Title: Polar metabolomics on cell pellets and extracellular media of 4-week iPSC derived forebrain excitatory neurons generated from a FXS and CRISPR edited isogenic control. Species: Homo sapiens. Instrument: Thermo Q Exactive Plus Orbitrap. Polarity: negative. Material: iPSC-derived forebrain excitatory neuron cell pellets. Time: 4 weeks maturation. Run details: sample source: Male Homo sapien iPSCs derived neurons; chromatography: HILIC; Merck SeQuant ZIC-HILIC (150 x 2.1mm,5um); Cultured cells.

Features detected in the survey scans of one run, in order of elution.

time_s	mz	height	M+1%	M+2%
485	146.054	2.0e5	-	-
485	135.030	1.7e5	-	-
485	377.086	1.3e5	12	39
485	167.057	1.0e5	-	-
485	533.137	9.6e4	-	-
486	114.018	4.6e5	-	-
486	134.046	2.8e5	-	-
486	404.105	2.3e5	23	-
488	162.066	7.8e5	-	-
488	147.067	7.3e5	-	-
488	172.062	7.0e5	-	-
488	198.078	6.4e5	-	-
488	149.046	6.3e5	-	-
488	144.056	6.2e5	-	-
488	187.062	6.1e5	17	-
488	146.071	5.5e5	-	-
488	173.046	5.4e5	-	-
488	160.051	5.4e5	-	-
488	173.083	5.2e5	-	-
488	146.035	5.1e5	-	-
488	177.077	4.9e5	-	-
488	190.073	4.8e5	-	-
488	214.073	4.8e5	-	-
488	116.024	4.7e5	-	-
488	119.024	4.7e5	-	-
488	216.089	4.5e5	-	-
488	133.040	4.4e5	-	-
488	210.078	4.2e5	-	-
488	184.062	4.0e5	-	-
488	228.089	3.7e5	-	-
488	213.089	3.6e5	-	-
488	156.056	3.5e5	-	-
488	200.094	3.5e5	-	-
488	225.089	3.4e5	-	-
488	201.078	3.4e5	-	-
488	183.067	3.4e5	-	-
488	150.030	3.4e5	-	-
488	164.046	3.3e5	-	-
488	108.055	3.3e5	-	-
488	166.061	3.0e5	-	-
488	174.078	2.9e5	-	-
488	161.082	2.9e5	-	-
488	89.013	2.9e5	-	-
488	212.094	2.9e5	-	-
488	174.066	2.9e5	-	-
488	226.073	2.8e5	-	-
488	191.093	2.7e5	-	-
488	211.073	2.6e5	-	-
488	200.057	2.6e5	-	-
488	159.030	2.6e5	-	-
488	138.030	2.5e5	-	-
488	243.100	2.5e5	-	-
488	135.067	2.5e5	-	-
488	165.077	2.4e5	-	-
488	205.073	2.3e5	-	-
488	239.105	2.3e5	2	-
488	255.100	2.2e5	-	-
488	162.078	2.2e5	-	-
488	237.089	2.2e5	-	-
488	199.062	2.2e5	-	-
488	229.084	2.1e5	-	-
488	218.067	2.1e5	-	-
488	241.084	2.0e5	-	-
488	230.105	2.0e5	-	-
488	240.089	2.0e5	-	-
488	115.029	1.9e5	-	-
488	182.046	1.9e5	-	-
488	188.093	1.9e5	-	-
488	199.073	1.9e5	-	-
488	172.051	1.8e5	-	-
488	143.035	1.8e5	-	-
488	176.082	1.8e5	-	-
488	223.073	1.7e5	-	-
488	232.084	1.7e5	-	-
488	162.030	1.7e5	-	-
488	135.019	1.6e5	-	-
488	224.094	1.6e5	-	-
488	147.055	1.5e5	-	-
488	242.105	1.5e5	-	-
488	293.043	1.4e5	-	-
488	251.105	1.3e5	-	-
488	227.104	1.3e5	-	-
488	108.044	1.3e5	-	-
488	189.041	1.3e5	-	-
488	244.084	1.2e5	-	-
488	188.047	1.2e5	-	-
488	230.068	1.2e5	-	-
488	141.066	1.2e5	-	-
488	282.111	1.2e5	-	-
488	226.109	1.1e5	-	-
488	227.068	1.1e5	-	-
488	249.089	1.1e5	-	-
488	253.084	1.1e5	-	-
488	126.019	1.1e5	-	-
488	257.116	1.0e5	-	-
488	256.085	1.0e5	-	-
488	271.096	9.9e4	-	-
488	246.100	9.8e4	-	-
488	239.069	9.8e4	-	-
488	281.116	9.8e4	-	-
489	663.106	2.2e5	-	-
490	314.097	3.0e5	16	-
490	243.100	1.9e5	-	-
490	516.158	1.6e5	27	-
490	269.116	1.5e5	-	-
490	267.100	1.4e5	-	-
491	556.166	1.9e5	20	-
492	156.066	1.1e5	-	-
493	174.030	3.4e5	-	-
493	174.030	1.4e5	-	-
493	90.970	1.0e5	-	-
494	328.059	1.4e5	-	-
495	152.001	2.5e5	-	-
495	146.039	2.1e5	-	-
495	337.063	1.1e5	-	-
496	110.035	7.8e5	-	-
496	101.023	7.8e5	-	-
496	160.051	6.8e5	-	-
496	94.003	5.0e5	-	-
496	99.044	4.9e5	-	-
496	135.030	3.8e5	-	-
496	123.019	3.7e5	-	-
496	183.067	3.4e5	-	-
496	174.077	3.3e5	-	-
496	196.062	3.2e5	-	-
496	76.003	2.9e5	-	-
496	228.089	2.7e5	-	-
496	146.054	2.7e5	-	-
496	155.035	2.7e5	-	-
496	165.077	2.5e5	-	-
496	191.093	2.5e5	-	-
496	135.019	2.3e5	-	-
496	162.030	2.0e5	-	-
496	255.100	2.0e5	-	-
496	243.100	2.0e5	-	-
496	239.105	2.0e5	-	-
496	118.003	2.0e5	-	-
496	242.105	1.8e5	-	-
496	107.037	1.8e5	-	-
496	232.084	1.7e5	-	-
496	229.084	1.7e5	-	-
496	174.114	1.7e5	-	-
496	213.078	1.6e5	-	-
496	115.050	1.6e5	-	-
496	218.104	1.6e5	-	-
496	172.051	1.6e5	-	-
496	240.089	1.6e5	-	-
496	244.084	1.5e5	-	-
496	230.068	1.4e5	-	-
496	282.111	1.2e5	-	-
496	257.116	1.2e5	-	-
496	251.105	1.1e5	-	-
496	222.078	1.0e5	-	-
496	231.100	1.0e5	-	-
496	220.084	1.0e5	-	-
496	146.102	1.0e5	-	-
498	170.045	2.9e5	-	-
498	231.062	2.8e5	-	-
498	125.071	1.1e5	-	-
499	174.032	7.5e5	-	-
499	168.027	4.5e5	-	-
499	144.066	4.5e5	-	-
499	146.051	3.0e5	-	-
499	308.073	2.4e5	23	-
499	224.094	1.5e5	-	-
500	174.054	2.1e5	-	-
500	213.186	1.1e5	-	-
502	315.081	7.7e5	11	1
502	172.062	7.2e5	-	-
502	198.078	6.4e5	-	-
502	173.046	6.1e5	-	-
502	116.024	5.8e5	-	-
502	119.024	5.4e5	-	-
502	133.040	5.4e5	-	-
502	135.055	4.9e5	-	-
502	158.046	4.6e5	-	-
502	152.046	4.6e5	-	-
502	216.089	4.5e5	-	-
502	214.073	4.3e5	-	-
502	213.089	4.2e5	-	-
502	191.057	4.0e5	-	-
502	228.089	4.0e5	-	-
502	201.078	3.9e5	-	-
502	164.046	3.8e5	-	-
502	210.078	3.7e5	-	-
502	200.057	3.2e5	-	-
502	120.019	3.1e5	-	-
502	174.066	3.1e5	-	-
502	135.030	3.1e5	-	-
502	212.094	3.0e5	-	-
502	178.061	3.0e5	-	-
502	158.035	2.9e5	-	-
502	241.084	2.8e5	-	-
502	135.067	2.8e5	-	-
502	142.040	2.7e5	-	-
502	169.051	2.5e5	-	-
502	143.035	2.4e5	-	-
502	104.024	2.4e5	-	-
502	237.089	2.2e5	-	-
502	199.073	2.1e5	-	-
502	162.078	2.0e5	-	-
502	230.105	2.0e5	-	-
502	137.046	2.0e5	-	-
502	177.041	1.9e5	-	-
502	261.073	1.9e5	-	-
502	182.047	1.9e5	-	-
502	343.076	1.9e5	-	-
502	115.029	1.9e5	-	-
502	255.100	1.9e5	-	-
502	190.061	1.7e5	-	-
502	180.077	1.5e5	-	-
502	267.100	1.4e5	-	-
502	192.077	1.4e5	-	-
502	253.085	1.4e5	-	-
502	139.014	1.3e5	-	-
502	246.100	1.3e5	-	-
502	227.105	1.3e5	-	-
502	126.019	1.3e5	-	-
502	201.089	1.3e5	-	-
502	227.068	1.2e5	-	-
502	128.029	1.2e5	-	-
502	215.093	1.2e5	-	-
502	266.116	1.1e5	-	-
502	160.070	1.1e5	-	-
502	239.069	1.1e5	-	-
502	231.089	1.1e5	-	-
502	231.100	1.1e5	-	-
502	252.101	1.0e5	-	-
502	281.116	1.0e5	-	-
502	140.034	9.8e4	-	-
502	271.095	9.5e4	-	-
503	80.964	4.5e5	-	-
503	174.062	1.3e5	-	-
505	174.022	2.3e5	-	-
505	133.065	1.5e5	-	-
505	301.066	1.4e5	-	-
505	272.089	1.2e5	-	-
506	174.112	1.8e5	-	-
506	145.988	1.5e5	-	-
506	212.075	1.2e5	-	-
506	383.084	1.0e5	8	-
507	120.056	6.5e5	-	-
509	134.046	3.4e5	-	-
510	149.046	7.7e5	-	-
510	119.024	6.8e5	-	-
510	137.035	6.1e5	-	-
510	138.066	6.1e5	-	-
510	151.062	5.7e5	-	-
510	191.057	4.3e5	-	-
510	174.050	4.1e5	-	-
510	143.107	4.0e5	-	-
510	94.003	3.8e5	-	-
510	138.030	3.8e5	-	-
510	134.071	3.5e5	-	-
510	174.055	3.4e5	-	-
510	136.042	3.3e5	-	-
510	164.082	3.1e5	-	-
510	193.072	3.0e5	-	-
510	135.067	2.9e5	-	-
510	135.030	2.9e5	-	-
510	72.008	2.6e5	-	-
510	148.062	2.5e5	-	-
510	201.089	2.0e5	-	-
510	174.063	1.9e5	-	-
510	117.045	1.8e5	-	-
510	153.029	1.6e5	-	-
510	100.003	1.4e5	-	-
510	287.102	1.4e5	-	-
510	92.032	1.4e5	-	-
510	96.044	1.4e5	-	-
511	229.084	2.1e5	-	-
511	241.084	2.1e5	-	-
511	234.099	1.1e5	-	-
511	278.116	9.9e4	-	-
512	177.077	7.9e5	-	-
512	198.078	7.8e5	-	-
512	146.071	7.1e5	-	-
512	173.083	7.0e5	-	-
512	202.073	6.8e5	-	-
512	214.073	6.7e5	-	-
512	210.078	6.7e5	-	-
512	216.089	6.5e5	-	-
512	201.078	5.9e5	-	-
512	196.062	5.9e5	-	-
512	184.062	5.9e5	-	-
512	190.073	5.8e5	-	-
512	185.082	5.7e5	-	-
512	228.089	5.7e5	-	-
512	158.046	5.5e5	-	-
512	183.067	5.2e5	-	-
512	159.030	5.2e5	-	-
512	135.055	5.2e5	-	-
512	200.057	5.1e5	-	-
512	156.056	5.1e5	-	-
512	213.089	4.8e5	-	-
512	169.051	4.8e5	-	-
512	203.093	4.7e5	-	-
512	123.019	4.6e5	-	-
512	164.046	4.5e5	-	-
512	120.019	4.5e5	-	-
512	96.055	4.3e5	-	-
512	211.073	4.3e5	-	-
512	146.039	4.2e5	-	-
512	178.061	4.2e5	-	-
512	200.094	4.2e5	-	-
512	89.013	4.2e5	-	-
512	225.089	4.1e5	-	-
512	161.082	4.0e5	-	-
512	158.035	4.0e5	-	-
512	139.050	4.0e5	-	-
512	174.066	3.9e5	-	-
512	119.060	3.8e5	-	-
512	237.089	3.7e5	-	-
512	166.061	3.6e5	-	-
512	243.100	3.5e5	-	-
512	199.062	3.5e5	-	-
512	143.035	3.5e5	-	-
512	108.038	3.5e5	-	-
512	158.071	3.4e5	-	-
512	205.073	3.3e5	-	-
512	204.089	3.2e5	-	-
512	151.050	3.2e5	-	-
512	142.040	3.2e5	-	-
512	182.047	3.1e5	-	-
512	165.077	3.1e5	-	-
512	203.057	3.1e5	-	-
512	162.077	2.9e5	-	-
512	255.100	2.9e5	-	-
512	191.093	2.8e5	-	-
512	212.057	2.8e5	-	-
512	232.084	2.8e5	-	-
512	230.105	2.7e5	-	-
512	253.084	2.7e5	-	-
512	172.051	2.7e5	-	-
512	226.073	2.6e5	-	-
512	180.077	2.5e5	-	-
512	223.073	2.3e5	-	-
512	239.105	2.3e5	-	-
512	242.105	2.3e5	-	-
512	230.068	2.2e5	-	-
512	282.111	2.2e5	-	-
512	89.042	2.2e5	-	-
512	227.105	2.1e5	-	-
512	257.116	2.1e5	-	-
512	240.089	2.1e5	-	-
512	238.085	2.0e5	-	-
512	244.084	2.0e5	-	-
512	221.104	1.9e5	-	-
512	215.093	1.9e5	-	-
512	174.015	1.9e5	-	-
512	115.050	1.9e5	-	-
512	246.100	1.9e5	-	-
512	222.078	1.9e5	-	-
512	216.052	1.8e5	-	-
512	267.100	1.8e5	-	-
512	264.100	1.8e5	-	-
512	269.116	1.7e5	-	-
512	224.094	1.7e5	-	-
512	271.095	1.7e5	-	-
512	259.095	1.7e5	-	-
512	252.100	1.6e5	-	-
512	251.105	1.6e5	-	-
512	273.111	1.6e5	-	-
512	258.100	1.6e5	-	-
512	254.105	1.5e5	-	-
512	283.095	1.5e5	-	-
512	220.084	1.4e5	-	-
512	231.100	1.4e5	-	-
512	266.116	1.4e5	-	-
512	126.019	1.4e5	-	-
512	285.111	1.4e5	-	-
512	257.079	1.4e5	-	-
512	235.074	1.3e5	-	-
512	227.068	1.3e5	-	-
512	280.095	1.2e5	-	-
512	260.116	1.2e5	-	-
512	262.085	1.2e5	-	-
512	245.079	1.2e5	-	-
512	231.088	1.2e5	-	-
512	238.109	1.2e5	-	-
512	226.109	1.2e5	-	-
512	239.069	1.1e5	-	-
512	294.111	1.1e5	-	-
512	279.100	1.1e5	-	-
512	229.073	1.1e5	-	-
512	248.079	1.1e5	-	-
512	247.094	1.0e5	-	-
512	229.109	1.0e5	-	-
512	244.120	1.0e5	-	-
512	308.127	1.0e5	-	-
512	242.068	1.0e5	-	-
512	268.096	1.0e5	-	-
512	227.093	1.0e5	-	-
512	269.080	1.0e5	-	-
512	260.079	9.9e4	-	-
512	225.078	9.9e4	-	-
512	125.071	9.9e4	-	-
512	249.090	9.8e4	-	-
513	175.037	6.8e5	-	-
513	116.045	5.0e5	-	-
